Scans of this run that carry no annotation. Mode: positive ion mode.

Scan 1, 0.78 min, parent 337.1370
116.9629 40.8
128.1441 42.8
129.1002 42.8
150.0506 51.0
154.9391 44.9
165.0533 42.8
179.0531 49.0
185.0408 42.8
237.1361 49.0
249.1618 100.0
254.1613 42.8
256.0922 51.0
272.1715 40.8
290.1310 49.0

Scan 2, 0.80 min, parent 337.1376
110.0724 58.5
127.0794 58.5
159.0687 63.4
163.0796 63.4
191.1408 63.4
209.0957 63.4
221.0233 56.1
226.1516 80.5
236.9495 63.4
249.0364 68.3
249.1575 100.0
311.2879 56.1
334.1736 61.0
335.1867 97.6

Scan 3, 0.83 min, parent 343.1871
105.0341 56.7
106.0360 7.8
107.0478 7.8
157.0774 8.1
160.9890 7.1
163.0758 100.0
164.0762 33.8
171.0693 8.1
199.9683 7.8
229.9863 8.8
258.0976 9.5
270.0813 8.1
340.7023 14.2
341.1630 8.4

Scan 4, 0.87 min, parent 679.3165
105.0310 6.9
137.0236 7.5
187.0314 6.9
297.0161 8.5
337.1035 52.8
338.1049 10.2
345.0189 6.9
365.1348 100.0
365.2279 7.2
366.1372 26.6
463.0802 6.9
469.3052 9.2
484.0165 8.5
506.0909 7.9

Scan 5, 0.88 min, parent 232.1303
94.0660 10.1
117.0575 6.0
125.0945 12.3
144.1021 6.0
145.0776 6.8
154.0148 6.8
155.1074 6.0
169.0468 6.5
179.0983 6.8
188.1171 100.0
189.1240 8.8
197.0128 6.8
208.1019 7.0
214.1004 10.1

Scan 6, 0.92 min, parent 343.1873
89.0181 6.0
105.0326 57.4
154.9688 6.0
158.0907 7.7
161.9136 7.7
163.0756 100.0
164.0788 17.7
199.0947 5.7
211.0581 6.3
213.1634 6.0
265.0854 6.0
285.2040 6.0
321.0632 7.1
326.0273 6.6

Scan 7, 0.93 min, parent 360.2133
105.0325 31.0
135.1240 5.8
146.9902 5.6
157.0837 7.7
163.0754 100.0
163.1328 5.2
164.0779 10.9
178.0939 5.2
219.0504 5.6
228.1295 4.8
289.0786 4.6
298.1479 4.6
313.0900 5.2
358.2005 11.1

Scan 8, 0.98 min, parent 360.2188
105.0332 40.8
106.0360 5.5
113.0714 6.0
117.0661 5.8
163.0757 100.0
164.0787 10.7
176.1067 8.4
185.1621 6.8
211.2141 7.1
213.1591 8.4
261.1024 6.8
297.0639 6.3
297.1873 6.0
332.2135 5.8

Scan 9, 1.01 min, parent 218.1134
93.0569 26.9
103.0516 32.3
121.1057 28.0
130.0667 25.8
131.0026 24.7
133.0753 28.0
145.0753 100.0
146.0819 29.1
171.1395 25.8
172.0851 50.6
174.0958 37.7
197.0101 28.0
201.0325 24.7
209.0582 28.0

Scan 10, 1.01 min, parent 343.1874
105.0327 65.6
106.0378 5.9
123.0107 6.5
163.0759 100.0
164.0776 18.8
197.1217 5.9
199.0916 10.8
214.0439 6.2
216.1318 5.9
256.0827 6.7
307.1621 5.9
310.1803 9.7
314.1747 5.9
327.1269 5.9

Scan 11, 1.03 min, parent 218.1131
91.0595 19.5
101.0591 29.3
105.0325 30.8
106.0646 24.8
139.1076 20.3
145.0759 100.0
159.0790 26.3
163.1024 23.3
172.0865 39.1
173.0383 22.6
174.1034 81.2
185.0777 25.6
191.0619 25.6
199.0190 21.8

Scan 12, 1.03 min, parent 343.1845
105.0348 29.8
106.0369 10.8
131.9464 8.1
136.0733 7.1
141.0183 8.8
143.1157 8.5
157.0824 10.2
163.0744 100.0
164.0799 8.8
165.0751 7.1
196.0094 7.5
199.0936 16.6
213.1605 7.1
327.1916 8.5

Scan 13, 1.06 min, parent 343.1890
105.0325 69.5
110.0222 7.4
111.0822 7.4
120.9967 7.0
163.0751 100.0
164.0745 13.3
176.0997 8.4
199.0914 14.0
201.0154 7.7
212.0891 8.4
213.0704 8.4
221.1148 7.4
301.0180 7.4
325.0887 8.4

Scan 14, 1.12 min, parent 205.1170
105.0334 11.2
115.0538 11.6
118.0671 12.2
123.0781 7.2
127.0758 6.8
132.0812 14.8
143.0747 5.6
144.0807 17.0
146.0585 37.6
160.0402 5.6
160.9914 6.4
188.0693 100.0
189.0731 9.8
190.0728 6.6

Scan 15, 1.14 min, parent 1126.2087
118.0639 13.1
143.0705 4.4
144.0811 8.1
146.0607 17.4
188.0699 100.0
189.0742 12.1
205.0961 99.7
206.0979 19.6
279.1320 4.4
565.9642 5.0
783.5300 5.4
789.9887 7.4
922.0109 49.3
923.0129 10.7

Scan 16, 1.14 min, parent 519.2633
114.9481 5.7
118.0649 18.4
144.0813 11.9
146.0600 44.2
147.0626 8.7
159.0909 15.2
170.0603 10.1
188.0197 5.1
188.0700 75.8
189.0724 12.1
205.0957 100.0
206.1008 8.1
207.1059 5.9
265.1081 5.1

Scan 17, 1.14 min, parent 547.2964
118.0634 12.9
132.0798 9.6
139.0442 7.4
144.0793 12.6
146.0591 63.5
159.0944 6.9
170.0651 9.1
188.0706 81.3
205.0968 100.0
206.1006 15.1
249.0362 7.1
337.1019 39.8
338.1022 8.5
365.1329 8.2

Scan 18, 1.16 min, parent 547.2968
144.0800 9.5
146.0598 56.8
147.0635 12.8
159.0955 7.5
170.0583 9.5
187.9488 6.4
188.0708 77.6
189.0744 12.8
195.0613 6.9
205.0977 100.0
206.1022 9.3
207.1061 13.3
337.1016 21.7
338.1055 13.0

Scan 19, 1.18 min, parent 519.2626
118.0649 12.4
132.0793 3.5
143.0717 3.9
144.0805 9.2
146.0601 30.6
147.0630 12.2
149.0625 3.1
159.0896 6.4
188.0705 84.7
189.0709 11.7
205.0972 100.0
206.1000 17.8
337.0956 3.6
480.4796 3.5

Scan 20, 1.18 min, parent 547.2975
118.0649 19.7
142.0615 7.3
144.0790 16.2
146.0594 36.6
147.0645 11.5
159.0912 7.5
188.0703 92.5
189.0725 9.9
205.0963 100.0
206.0992 12.9
233.0750 8.7
337.1015 20.2
338.1016 12.0
365.1343 12.0

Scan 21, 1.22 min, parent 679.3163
110.0723 8.8
146.0611 8.8
226.0799 7.7
253.9932 7.7
271.9895 8.8
337.1039 67.4
338.1031 13.5
346.9271 8.4
365.1353 100.0
366.1377 25.3
456.7776 9.5
467.1408 9.2
536.0616 11.0
655.3264 9.2

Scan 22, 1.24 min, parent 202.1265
91.0568 9.7
115.0526 24.3
117.0594 26.9
118.0639 31.2
130.0630 6.6
142.0641 9.0
143.0719 15.6
144.0773 22.3
146.0581 20.2
159.0938 9.0
167.0704 6.6
177.9745 10.7
183.0770 6.4
188.0688 100.0

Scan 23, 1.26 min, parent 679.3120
105.0351 7.0
124.9856 8.3
165.9383 6.3
178.9999 7.3
235.0129 6.7
337.1039 78.1
338.1047 17.5
339.1083 6.7
365.1360 100.0
366.1391 47.9
369.1175 10.8
377.0407 6.7
397.0832 7.6
475.9490 7.3

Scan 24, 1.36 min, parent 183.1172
87.1186 22.6
97.9673 100.0
98.9682 20.2
105.9992 20.2
107.0478 20.2
109.0443 22.6
123.0412 21.8
125.0600 48.4
137.0969 22.6
141.9581 33.1
147.0433 23.4
164.0433 21.0
165.0882 49.2
181.0824 20.2

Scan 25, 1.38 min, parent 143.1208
97.0991 16.7
98.0614 7.4
100.0352 6.8
105.0690 12.9
107.0854 55.9
109.0383 11.0
118.0451 8.2
122.0621 7.1
123.0438 8.2
125.0962 100.0
126.0985 9.0
127.0540 9.0
139.0584 7.1
141.1152 20.0

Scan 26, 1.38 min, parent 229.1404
116.0690 9.0
118.0854 67.9
119.0872 10.0
133.0955 8.3
136.0757 8.3
138.0731 8.3
149.0595 25.2
153.0910 7.9
155.1179 7.9
183.1138 100.0
184.1183 13.1
185.0436 8.6
185.1186 13.1
211.0892 7.9

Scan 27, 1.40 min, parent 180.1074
107.0798 27.8
108.0893 20.9
108.9966 20.9
118.0493 22.6
119.0842 21.7
141.0869 20.0
141.9572 18.3
143.1075 61.7
148.0360 23.5
155.0368 22.6
162.0819 55.6
164.1402 18.3
165.0847 21.7
171.0839 100.0

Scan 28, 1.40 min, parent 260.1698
91.0311 8.1
132.1025 8.4
137.0330 7.5
143.1058 23.7
151.0706 7.8
153.0665 8.1
171.0795 13.3
180.0908 100.0
199.0611 10.1
199.1070 11.3
204.0150 7.5
217.0720 16.8
243.0290 9.0
245.0649 15.3

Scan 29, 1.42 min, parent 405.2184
127.0055 8.5
128.9332 8.9
181.0541 14.7
199.0666 20.8
217.0748 26.3
221.0500 8.5
245.0686 100.0
246.0687 14.3
263.0791 29.3
341.1620 18.4
350.6855 10.2
354.1719 9.9
359.1727 25.6
365.1587 9.6

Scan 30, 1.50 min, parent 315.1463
104.9292 4.4
105.0322 24.0
106.0410 5.1
147.0891 5.7
149.0595 100.0
150.0629 18.8
151.0656 5.3
200.9874 4.2
214.0265 5.3
248.0333 4.2
272.2660 4.2
288.2173 4.4
289.1260 4.2
296.1189 4.2

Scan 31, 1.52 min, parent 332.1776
104.9678 6.6
105.0337 34.0
106.0380 6.6
149.0591 100.0
150.0619 22.0
151.0680 7.4
156.0175 6.9
160.9914 7.7
185.0056 5.4
185.1634 5.4
285.1637 6.1
289.2510 6.6
289.9345 7.2
313.1041 5.9

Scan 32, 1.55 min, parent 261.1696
107.0889 8.1
125.0634 8.7
130.0503 24.9
132.1029 100.0
133.1012 12.0
141.0876 13.5
197.0491 8.1
198.1115 28.5
199.1130 13.2
204.0858 8.4
214.7980 8.1
244.1192 38.4
245.0704 10.2
259.1143 18.9

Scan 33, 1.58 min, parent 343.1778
105.0335 47.3
126.0772 6.8
160.9915 5.7
163.0749 100.0
181.0642 6.5
183.1001 12.5
186.9254 6.2
197.1525 6.2
215.9769 6.8
220.9908 5.9
253.1480 5.9
268.1373 6.5
302.0091 6.8
305.0887 5.9

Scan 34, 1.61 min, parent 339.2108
181.0434 4.9
181.0836 47.5
182.0868 5.7
183.0982 11.2
197.0581 4.3
207.0449 4.1
215.0574 4.5
271.1049 4.1
271.1475 4.7
274.0265 4.7
309.9106 5.1
336.1244 4.7
337.1039 100.0
337.2043 9.8

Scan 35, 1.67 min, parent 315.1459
105.0323 22.1
106.0349 4.3
107.0518 6.1
121.0361 7.4
149.0593 100.0
150.0624 33.6
155.1767 5.0
164.9970 4.8
176.1040 4.8
227.1934 6.3
273.0366 5.4
298.1168 4.6
309.6900 5.4
313.1673 4.3

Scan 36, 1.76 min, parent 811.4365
110.0707 100.0
147.0746 21.6
153.0614 20.7
183.1124 21.6
211.1154 37.9
239.0413 20.7
243.0544 20.7
246.0175 23.3
289.0888 22.4
347.0420 20.7
378.1263 20.7
447.2159 21.6
571.1208 23.3
692.1835 22.4

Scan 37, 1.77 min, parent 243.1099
108.0196 16.6
123.0468 13.5
125.0240 17.3
140.0464 38.7
155.0707 100.0
167.0672 14.2
179.0729 14.2
181.0493 44.6
183.0645 19.7
193.0480 30.8
195.0627 14.9
197.0833 18.0
207.0634 38.1
225.0743 58.2

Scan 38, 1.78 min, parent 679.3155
204.0944 8.1
337.1051 54.3
338.1100 15.5
339.1094 7.8
365.1375 100.0
366.1387 22.7
387.9286 7.8
439.5168 7.8
601.5516 8.7
602.0198 8.1
639.3361 8.1
641.3135 7.4
656.2994 8.7
674.6514 7.4

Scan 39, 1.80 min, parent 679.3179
149.0586 7.3
254.0060 5.9
254.9036 6.3
326.0238 5.5
337.1046 54.7
338.1078 25.9
365.1357 100.0
366.1385 38.0
367.1476 6.1
383.1811 5.1
454.9015 5.5
479.5649 5.5
513.8363 6.1
523.0720 5.3

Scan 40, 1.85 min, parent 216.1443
119.0364 15.7
125.0946 11.4
144.0809 100.0
145.0836 33.3
151.0729 13.3
155.0753 11.4
171.1395 11.4
172.0915 12.9
176.9416 11.9
179.0026 12.4
181.0815 24.3
183.0973 13.8
196.0679 12.4
196.1014 11.4

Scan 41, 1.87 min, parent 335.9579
102.0549 55.1
149.0564 81.6
150.0633 71.4
193.1250 61.2
201.1029 53.1
234.1389 59.2
242.1346 100.0
257.1624 53.1
270.1433 79.6
281.1421 57.1
323.1543 53.1
331.9164 65.3
332.1700 61.2
334.1516 73.5

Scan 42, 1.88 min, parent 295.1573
103.0531 9.8
105.0330 5.9
120.0809 65.2
130.0482 8.8
131.0480 7.3
132.0972 6.3
136.0742 27.7
149.0596 7.5
166.0858 100.0
167.0881 15.1
232.0951 19.4
249.1576 5.6
257.2470 9.2
278.1038 15.3

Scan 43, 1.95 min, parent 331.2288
105.0331 27.0
116.0723 6.8
136.0758 5.7
149.0596 100.0
150.0609 15.7
155.1150 5.4
159.0946 7.3
167.0648 5.4
191.0529 5.4
194.0852 7.8
235.1076 6.2
258.1457 7.0
307.9958 6.5
319.1745 5.9

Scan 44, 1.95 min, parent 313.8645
105.0343 9.5
106.0361 8.5
136.0758 5.5
149.0602 100.0
150.0630 18.4
153.0246 4.9
159.0624 5.1
180.1164 5.1
224.0846 5.3
227.1752 5.5
302.1579 5.1
311.1127 5.3
312.1502 6.1
312.1878 9.7

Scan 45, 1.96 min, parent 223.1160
95.0527 73.7
100.0482 65.8
123.0394 68.4
127.9911 68.4
130.0486 71.1
142.9256 68.4
151.0711 71.1
155.9755 71.1
171.1063 65.8
181.0435 65.8
187.1539 78.9
205.0812 92.1
207.1003 94.7
207.1395 100.0

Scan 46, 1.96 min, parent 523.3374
129.1013 100.0
151.0363 30.2
155.0771 48.8
215.0196 29.1
226.1517 38.4
271.1019 31.4
283.1462 39.5
303.0760 43.0
321.0955 30.2
329.1152 31.4
413.1911 27.9
451.4985 27.9
456.2555 31.4
510.3809 29.1

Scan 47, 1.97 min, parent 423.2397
111.0433 3.8
119.0462 3.9
123.0434 18.0
139.0391 35.7
140.0424 5.1
147.0433 10.1
161.0594 3.8
165.0535 10.4
181.0537 5.8
223.0932 35.6
225.1105 12.5
226.1063 6.6
291.0858 100.0
292.0870 15.8

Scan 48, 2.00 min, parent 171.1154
95.0498 12.1
109.0272 33.3
109.0649 37.4
111.0439 20.7
113.0545 14.6
123.0770 13.1
126.0296 33.3
130.0083 25.3
132.0013 22.2
138.0458 14.6
141.0544 100.0
151.0739 16.2
169.0115 13.1
169.0513 80.8

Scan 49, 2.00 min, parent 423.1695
100.9691 6.2
111.0466 6.0
115.0511 9.9
123.0462 14.7
139.0377 32.1
223.0939 100.0
224.0999 16.1
225.1072 35.5
291.0858 72.9
292.0871 14.7
355.0927 7.3
364.1912 6.7
382.9631 6.7
391.7050 5.7

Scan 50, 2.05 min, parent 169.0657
109.0282 25.4
111.0061 25.9
111.0466 6.7
122.0335 6.7
123.0173 6.0
125.0579 13.9
126.0306 18.9
133.0496 6.7
141.0231 6.9
141.0541 100.0
142.0592 13.2
151.0378 18.5
154.0251 12.7
167.0647 7.4

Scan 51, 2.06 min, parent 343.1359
105.0325 37.4
125.0635 7.2
125.0968 7.2
129.1015 11.5
147.0433 8.8
153.0602 7.0
163.0745 100.0
164.0793 11.0
181.0483 19.5
187.0613 7.0
193.0781 10.2
197.0157 6.7
283.1614 7.0
341.1556 7.5

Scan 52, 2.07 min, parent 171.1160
97.0285 6.6
109.0276 21.7
111.0072 12.3
121.0515 8.1
125.0390 5.7
125.0579 11.4
125.0946 6.8
126.0314 13.8
141.0542 100.0
142.0570 14.5
151.0381 9.5
151.0751 7.3
153.0196 5.5
169.0487 89.0

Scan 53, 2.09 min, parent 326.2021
107.0634 6.5
109.0634 8.3
110.0715 21.8
123.0394 6.8
168.0917 13.5
251.0916 11.3
253.1565 15.8
262.1508 6.8
266.1588 11.8
273.1682 7.0
280.1656 100.0
281.1635 21.8
282.1833 15.8
308.1701 9.8

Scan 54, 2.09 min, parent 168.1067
111.0070 6.8
117.0899 26.1
118.0968 7.5
121.0504 7.8
129.0202 5.2
131.1070 34.2
135.1172 5.3
141.0555 6.9
147.0325 10.7
149.1166 100.0
149.9752 4.4
150.1209 13.8
151.0748 8.9
154.0264 6.3

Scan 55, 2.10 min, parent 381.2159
147.0332 12.4
168.0530 7.0
171.0943 9.2
187.0606 8.4
207.0679 11.9
233.0684 100.0
234.0740 9.4
235.0526 6.7
251.0789 42.8
303.0189 8.1
320.0523 8.6
335.1746 15.6
345.1039 7.0
379.1341 7.3

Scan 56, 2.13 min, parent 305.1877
94.0410 8.8
122.0352 27.1
123.0387 5.7
130.0985 5.3
137.0596 100.0
138.0616 17.7
151.0524 7.4
152.0646 12.2
163.0746 5.0
208.0821 5.5
253.0827 9.2
272.1047 5.0
274.1158 7.8
287.1721 5.3

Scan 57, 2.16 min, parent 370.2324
156.0848 54.6
171.0975 100.0
172.1138 61.3
175.1162 65.9
194.0908 59.1
216.1203 52.3
221.0401 50.0
223.0988 84.1
253.0912 54.6
267.0056 56.8
291.0871 50.0
293.0478 61.3
338.0961 97.8
355.1154 56.8

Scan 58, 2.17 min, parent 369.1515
175.1189 36.0
185.0806 98.7
186.0834 32.0
194.0853 30.7
211.9953 34.7
223.0946 40.0
253.1355 34.7
262.0353 30.7
286.0770 33.4
294.0255 37.4
295.0868 33.4
309.0960 33.4
357.1944 33.4
367.1415 100.0

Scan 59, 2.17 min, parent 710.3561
110.0385 6.4
125.0610 10.0
153.0532 26.2
185.0801 100.0
186.0888 7.9
347.1347 35.5
348.1375 7.7
360.1477 8.5
365.1353 51.5
366.1040 8.9
366.1390 15.5
367.1448 7.4
369.1151 43.4
696.8794 6.2

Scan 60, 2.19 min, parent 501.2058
137.0592 63.1
147.0386 71.0
185.0823 97.4
190.0456 65.8
201.0129 65.8
262.1180 68.4
285.1606 78.9
297.0814 78.9
305.1237 68.4
381.1408 65.8
389.1714 63.1
459.2804 65.8
498.6800 65.8
499.1617 100.0

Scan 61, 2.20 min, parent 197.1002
105.0309 10.9
108.0201 9.7
125.0597 28.0
126.0600 7.1
151.0390 100.0
151.0761 10.6
152.0408 5.2
152.0734 5.7
179.0703 38.2
180.0754 10.2
181.0854 6.6
181.1209 4.8
187.0668 4.2
195.0995 6.9

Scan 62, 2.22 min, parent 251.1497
97.0696 78.6
107.0848 78.6
121.0340 85.7
133.1070 92.8
139.9814 92.8
162.9990 78.6
179.1105 85.7
197.0157 82.1
205.9135 85.7
210.0916 100.0
217.0448 85.7
221.0706 92.8
233.1504 85.7
236.0993 82.1

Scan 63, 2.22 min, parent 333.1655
105.0328 27.9
106.0419 11.7
122.0362 18.3
123.0439 14.1
137.0591 100.0
138.0639 16.4
149.0588 67.9
150.0633 10.7
167.0704 75.0
168.0769 10.0
188.0711 37.4
205.0971 22.9
271.0960 12.1
303.1200 10.9

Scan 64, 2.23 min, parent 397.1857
121.0309 7.8
122.0357 7.2
157.0600 7.2
166.0844 6.9
167.0715 22.2
185.0814 9.1
209.0785 100.0
210.0833 7.2
239.0752 8.0
334.1371 9.1
345.1283 9.4
352.1887 9.7
363.1412 8.3
367.6906 9.4

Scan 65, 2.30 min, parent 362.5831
105.0344 29.0
123.0481 8.9
124.1069 8.9
139.0771 11.2
143.1195 19.3
163.0744 100.0
164.0800 16.2
181.0434 9.3
200.0497 10.0
242.0851 9.3
243.1416 10.0
305.1546 12.7
343.1511 22.4
359.8934 9.3

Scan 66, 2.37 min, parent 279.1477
95.0837 18.5
103.0557 30.2
105.9706 22.7
109.0526 18.5
120.0807 100.0
121.0844 30.2
153.0492 19.3
164.0816 19.3
181.1265 18.5
189.0683 21.0
220.1375 19.3
223.0084 20.2
241.0192 30.2
250.1517 19.3

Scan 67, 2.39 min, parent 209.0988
95.0850 71.0
105.0330 44.8
109.0257 38.2
109.0657 76.3
119.0842 54.0
123.0787 85.6
123.1189 40.8
135.1135 69.7
147.0814 46.1
149.0600 100.0
149.0950 67.1
161.1325 97.4
192.0712 42.1
207.1356 75.0

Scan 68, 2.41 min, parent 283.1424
163.1446 18.2
183.0818 17.6
193.0865 15.9
197.1051 17.6
203.1071 25.0
223.1301 21.6
243.2344 21.0
248.0657 16.5
249.0647 15.9
259.0719 31.2
265.1402 47.7
267.1196 15.9
281.1019 23.3
281.1373 100.0

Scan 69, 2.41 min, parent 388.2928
123.0791 9.3
133.0848 35.9
149.0938 7.2
175.0976 5.9
177.1117 38.0
189.1270 9.5
207.1370 14.6
209.1521 6.8
221.1374 17.3
235.1028 6.3
327.2018 8.6
371.2269 100.0
372.2291 18.4
373.2245 10.1

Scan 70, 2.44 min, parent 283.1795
115.0570 27.8
125.0969 26.8
139.0720 28.9
167.1830 24.7
203.1128 24.7
205.1126 24.7
208.0763 26.8
219.1355 41.3
223.1333 37.1
243.2381 43.3
249.1514 27.8
265.1401 94.9
266.1413 39.2
281.1320 100.0

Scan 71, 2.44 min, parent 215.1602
101.0831 9.9
111.1158 9.5
113.9697 8.8
126.1242 12.4
127.1109 15.2
135.0779 13.4
137.0903 9.5
151.0706 10.2
154.1206 29.0
155.1060 100.0
156.1093 16.6
169.1452 9.9
179.1040 10.9
189.0820 8.8

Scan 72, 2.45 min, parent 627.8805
110.0725 34.8
183.1121 24.3
253.0957 28.7
266.1406 37.4
273.1223 24.3
282.1367 33.0
283.1497 100.0
284.1566 36.5
365.1363 29.6
365.1963 33.9
390.7220 29.6
411.7237 27.8
480.2271 54.8
579.2935 73.0

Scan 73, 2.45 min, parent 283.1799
98.9792 25.6
109.0340 32.2
139.9391 30.0
150.9850 27.8
151.0706 27.8
172.0590 38.9
227.0798 26.7
232.0081 27.8
242.0833 32.2
247.0542 26.7
247.1314 44.4
251.0859 87.8
265.1403 46.6
281.1339 100.0

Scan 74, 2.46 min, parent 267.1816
105.0703 19.4
111.0446 17.0
115.0556 11.8
119.0818 10.1
147.0791 10.6
172.0842 10.1
187.1124 21.4
189.0912 29.2
193.0845 62.6
229.1203 9.3
247.1359 12.0
248.1346 13.3
251.1306 10.1
265.1433 100.0

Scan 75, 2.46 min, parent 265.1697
115.0537 47.9
129.0725 49.6
159.1191 61.1
173.0934 37.2
175.0740 54.5
187.1110 100.0
189.1261 37.2
193.0837 81.8
199.1061 43.0
207.0994 53.7
213.1113 36.4
229.1248 44.6
236.0842 37.2
247.1337 81.0

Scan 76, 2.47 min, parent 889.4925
133.0687 12.0
137.0936 9.8
145.0969 9.8
159.0817 10.9
193.0856 16.2
217.1197 13.9
247.1279 11.7
265.1434 100.0
275.1305 9.4
283.1539 12.0
445.2106 30.4
446.2060 13.2
467.1734 19.9
577.1959 10.5

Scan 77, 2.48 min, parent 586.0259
110.0682 100.0
129.1014 69.8
159.1136 69.8
183.1538 61.9
199.0693 68.3
201.1221 61.9
221.0772 95.2
253.0967 63.5
281.1328 74.6
337.1043 79.4
343.1967 63.5
365.1291 90.5
383.0800 81.0
413.2497 74.6

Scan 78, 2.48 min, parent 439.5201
106.0508 32.0
221.0769 25.6
237.1310 20.2
251.1179 24.1
253.0934 22.7
263.1488 28.6
352.1600 20.2
408.9611 24.1
430.4745 45.8
430.7189 65.5
430.9714 41.4
434.9757 100.0
435.2263 58.6
435.4733 64.5

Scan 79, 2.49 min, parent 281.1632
105.0311 51.0
105.0741 46.8
115.0505 48.9
125.0590 63.8
149.0246 48.9
153.0959 59.5
184.0576 55.3
189.0983 53.2
247.2417 48.9
263.1289 74.4
265.1447 100.0
266.0252 55.3
279.0829 74.4
279.1142 76.6

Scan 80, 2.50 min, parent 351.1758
153.0565 51.1
158.0958 51.1
159.0773 57.5
181.0675 55.3
182.0791 93.6
184.0549 53.2
197.0882 61.7
197.1189 53.2
250.0773 100.0
291.1344 53.2
310.0472 55.3
335.1662 59.6
341.0858 53.2
348.2506 55.3

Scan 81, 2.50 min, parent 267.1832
105.0371 41.5
129.0606 38.5
133.0725 35.4
143.0943 36.9
160.0417 35.4
167.1032 35.4
175.1450 35.4
184.0630 58.5
185.0597 41.5
207.1021 69.2
236.0626 36.9
250.1578 43.1
265.1055 47.7
265.1412 100.0

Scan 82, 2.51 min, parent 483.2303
134.0629 25.5
216.0646 28.7
221.0617 26.6
250.0740 100.0
278.1397 27.7
311.1826 26.6
314.1147 28.7
318.0917 26.6
345.2184 29.8
354.0070 26.6
414.5055 31.9
414.6593 30.9
438.7501 26.6
480.1728 68.1

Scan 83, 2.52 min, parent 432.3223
107.0457 3.5
133.0863 23.3
139.0795 3.4
177.1118 25.4
178.1163 4.5
195.1280 4.0
221.1391 6.1
265.1647 10.8
283.1683 5.3
327.2001 7.2
371.2279 7.1
415.2534 100.0
416.2539 17.6
417.2581 5.0

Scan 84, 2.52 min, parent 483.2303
137.0587 100.0
138.0613 26.6
224.0847 40.4
250.0830 26.6
250.1137 26.6
265.0855 34.8
267.0962 28.4
285.1158 34.8
297.1073 44.9
315.1228 69.7
316.1234 31.2
327.1110 33.0
480.1703 26.6
480.2589 44.0

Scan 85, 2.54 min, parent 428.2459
104.1066 20.1
119.9536 12.6
125.0007 51.9
128.0878 11.7
184.0724 100.0
185.0778 12.2
217.1883 11.7
226.1087 12.6
267.1338 11.7
328.1165 13.1
359.1394 11.7
410.1964 26.6
415.2490 13.1
418.1689 12.2

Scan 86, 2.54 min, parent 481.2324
131.0595 12.6
137.0590 88.7
138.0648 27.6
195.0821 21.3
204.1169 17.3
222.0699 14.0
239.0731 14.3
265.0841 18.9
265.1135 13.3
277.1159 14.0
297.1079 23.3
315.1217 100.0
316.1272 15.9
337.1004 14.6

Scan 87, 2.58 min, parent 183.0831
95.0492 11.4
97.9683 2.5
107.0142 2.2
123.0442 100.0
124.0478 6.9
125.0242 6.3
125.0573 2.9
140.0469 22.1
141.0518 2.8
141.9587 3.4
155.0706 54.4
156.0717 4.6
165.0891 2.0
181.0499 3.1

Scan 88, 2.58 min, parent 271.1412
141.0704 100.0
153.0541 65.9
153.0718 70.5
156.0757 72.8
183.0786 93.2
184.0901 63.6
217.1269 61.4
229.0074 93.2
233.0936 56.8
247.0311 79.5
251.1117 77.3
252.1209 59.1
252.1714 61.4
256.0223 56.8

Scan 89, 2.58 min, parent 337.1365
132.0402 50.0
139.0457 50.0
187.0587 48.0
215.0750 54.0
218.1359 54.0
231.9505 54.0
238.0833 48.0
242.1131 44.0
243.1135 50.0
249.1274 50.0
250.0793 52.0
324.8438 48.0
335.1507 100.0
335.1932 46.0

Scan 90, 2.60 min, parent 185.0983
95.0112 12.3
95.0477 17.2
110.0355 18.5
112.0148 17.5
123.0461 23.7
125.0595 31.1
127.0385 19.1
153.0546 100.0
154.0615 59.7
155.0331 13.8
155.0676 16.0
170.0562 76.6
171.0630 12.0
172.0668 15.1

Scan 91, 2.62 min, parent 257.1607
97.0990 53.7
105.0339 44.4
105.0718 46.3
117.0705 44.4
121.0887 50.0
125.0960 51.9
129.0596 51.9
159.0723 50.0
160.0468 44.4
163.0765 44.4
165.0939 87.1
166.0562 50.0
223.0974 70.4
255.1176 100.0

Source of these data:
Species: Homo sapiens
MS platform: maXis
Material: skin swab
Study: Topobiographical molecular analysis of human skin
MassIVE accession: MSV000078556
